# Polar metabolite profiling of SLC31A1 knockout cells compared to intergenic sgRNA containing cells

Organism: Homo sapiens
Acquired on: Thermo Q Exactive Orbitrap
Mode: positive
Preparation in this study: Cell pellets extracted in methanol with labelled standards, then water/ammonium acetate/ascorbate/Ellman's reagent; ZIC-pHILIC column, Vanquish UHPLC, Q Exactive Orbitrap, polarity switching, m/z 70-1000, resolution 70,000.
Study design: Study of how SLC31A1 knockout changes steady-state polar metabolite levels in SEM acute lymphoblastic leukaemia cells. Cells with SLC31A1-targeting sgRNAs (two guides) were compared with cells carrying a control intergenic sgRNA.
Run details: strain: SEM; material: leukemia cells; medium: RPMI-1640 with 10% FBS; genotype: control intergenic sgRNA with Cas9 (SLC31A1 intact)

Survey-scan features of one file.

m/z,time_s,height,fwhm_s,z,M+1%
285.071,502,1.3e5,5,-,-
289.102,502,1.1e5,22,-,-
270.060,502,1.1e5,8,-,-
314.086,502,1.0e5,9,-,-
333.059,504,1.0e6,8,1,15
203.102,504,6.3e5,16,-,-
160.060,504,5.9e5,10,-,-
413.126,504,5.6e5,8,-,-
215.055,504,3.4e5,31,-,-
332.063,504,3.1e5,8,-,-
234.097,504,2.9e5,38,-,-
276.107,504,2.7e5,13,-,-
331.044,504,2.6e5,12,-,-
147.076,504,2.5e5,14,-,-
950.931,504,2.4e5,8,-,-
361.207,504,1.9e5,10,-,-
261.072,504,1.6e5,17,-,-
392.118,504,1.5e5,21,-,-
347.017,504,1.4e5,7,-,-
288.070,504,1.3e5,38,-,-
355.041,504,1.3e5,9,-,-
281.067,504,1.3e5,7,-,-
304.102,504,1.2e5,36,-,-
320.097,504,1.1e5,7,-,-
291.021,504,1.0e5,9,-,-
303.049,505,8.1e5,9,-,-
106.086,505,7.1e5,17,-,-
181.061,505,5.5e5,12,-,-
319.022,505,3.5e5,7,-,-
297.097,505,3.0e5,8,-,-
333.081,505,2.9e5,17,-,-
349.033,505,2.5e5,9,-,-
183.040,505,2.1e5,12,-,-
302.052,505,2.1e5,7,-,-
472.239,505,1.8e5,13,-,-
207.097,505,1.6e5,32,-,-
337.019,505,1.5e5,6,-,-
126.055,505,1.5e5,73,-,-
325.061,505,1.5e5,9,-,-
150.027,505,1.4e5,87,-,-
274.103,505,1.1e5,13,-,-
90.055,506,9.1e5,14,-,-
170.129,506,9.0e5,20,-,-
166.061,506,4.2e5,12,-,-
291.118,506,3.0e5,18,-,-
115.050,506,2.4e5,9,-,-
300.994,506,2.2e5,14,-,-
259.092,506,1.9e5,18,-,-
148.050,506,1.7e5,9,-,-
231.061,506,1.7e5,13,-,-
163.050,506,1.6e5,7,-,-
334.112,506,1.1e5,17,-,-
132.065,507,7.6e5,15,-,-
235.092,507,4.8e5,20,-,-
138.055,507,4.3e5,13,-,-
275.087,507,3.3e5,17,-,-
226.082,507,2.6e5,12,-,-
265.103,507,2.6e5,10,-,-
325.031,507,1.7e5,7,-,-
221.092,507,1.7e5,10,-,-
218.079,507,1.5e5,9,-,-
190.071,508,8.2e5,23,-,-
258.058,508,8.0e5,24,-,-
166.050,508,6.0e5,12,-,-
245.079,508,5.1e5,12,-,-
239.103,508,3.0e5,9,-,-
120.044,508,2.4e5,8,-,-
666.130,508,1.4e5,7,-,-
375.089,508,1.3e5,19,-,-
190.050,509,5.3e5,12,-,-
148.097,509,3.5e5,10,-,-
266.063,509,3.3e5,9,-,-
305.001,509,3.2e5,14,-,-
194.102,509,2.3e5,31,-,-
162.055,509,1.5e5,8,-,-
161.071,509,1.4e5,10,-,-
306.014,509,1.4e5,24,-,-
340.977,509,1.2e5,15,-,-
290.087,509,1.1e5,35,-,-
208.061,511,5.7e5,10,-,-
213.094,511,4.7e5,20,-,-
174.088,511,3.9e5,8,-,-
216.086,511,3.2e5,16,-,-
246.097,511,2.1e5,13,-,-
332.075,511,1.9e5,5,-,-
388.104,511,1.8e5,9,-,-
180.065,511,1.7e5,9,-,-
131.118,511,1.6e5,81,-,-
302.086,511,1.4e5,44,-,-
134.060,511,1.4e5,8,-,-
148.039,511,1.4e5,13,-,-
145.100,511,1.4e5,9,-,-
250.092,512,1.1e6,22,1,9
293.097,512,6.3e5,18,-,-
208.081,512,4.2e5,36,-,-
172.024,512,2.9e5,7,-,-
282.118,512,2.5e5,9,-,-
272.076,512,2.4e5,35,-,-
287.076,512,1.9e5,17,-,-
183.099,512,1.8e5,10,-,-
